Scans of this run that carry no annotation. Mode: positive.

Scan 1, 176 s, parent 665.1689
311.070 6%
337.055 7%
485.107 5%
503.118 22%
622.029 100%
623.036 12%
647.158 5%
665.169 45%

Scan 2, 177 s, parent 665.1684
337.108 4%
503.108 11%
540.000 5%
622.028 100%
623.028 13%
665.170 30%

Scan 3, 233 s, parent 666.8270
129.102 7%
146.061 5%
472.325 10%
622.028 100%
623.039 14%
666.826 14%

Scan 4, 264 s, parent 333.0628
105.034 27%
149.059 100%
150.063 9%
216.029 6%
331.210 8%
333.065 38%

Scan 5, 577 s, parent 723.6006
723.601 100%

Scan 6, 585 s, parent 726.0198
117.093 22%
157.100 13%
337.102 100%
338.113 16%
389.250 14%
447.297 21%
723.597 27%

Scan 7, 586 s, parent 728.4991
117.090 4%
186.125 5%
233.174 4%
337.103 71%
338.109 10%
389.252 5%
413.257 4%
563.380 6%
621.417 4%
728.497 100%

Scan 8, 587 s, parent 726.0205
108.085 4%
115.074 4%
117.090 8%
233.176 5%
337.105 100%
338.111 10%
389.252 4%
563.371 5%
723.597 7%

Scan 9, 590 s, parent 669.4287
87.043 4%
311.296 9%
337.100 7%
591.371 5%
646.434 8%
646.925 6%
667.402 15%
669.428 100%

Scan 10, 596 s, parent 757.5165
117.091 9%
184.074 10%
337.107 6%
365.136 5%
447.286 5%
505.327 4%
563.372 5%
679.459 5%
737.500 7%
755.463 8%
757.516 100%

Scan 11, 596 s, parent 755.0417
117.092 63%
157.103 62%
175.130 95%
186.125 95%
233.174 86%
337.112 48%
447.294 94%
505.350 58%
563.372 100%

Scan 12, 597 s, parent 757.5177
81.032 3%
117.091 6%
157.103 5%
175.131 5%
184.076 7%
233.179 4%
389.255 5%
447.299 4%
505.325 4%
563.373 3%
755.462 5%
757.519 100%

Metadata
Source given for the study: food metagenome
Mass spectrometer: maXis
Preparation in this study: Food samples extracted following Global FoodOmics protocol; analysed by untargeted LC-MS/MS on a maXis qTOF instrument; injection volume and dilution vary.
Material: armenian cucumber
Project: GFOP - subsets - Qemistree
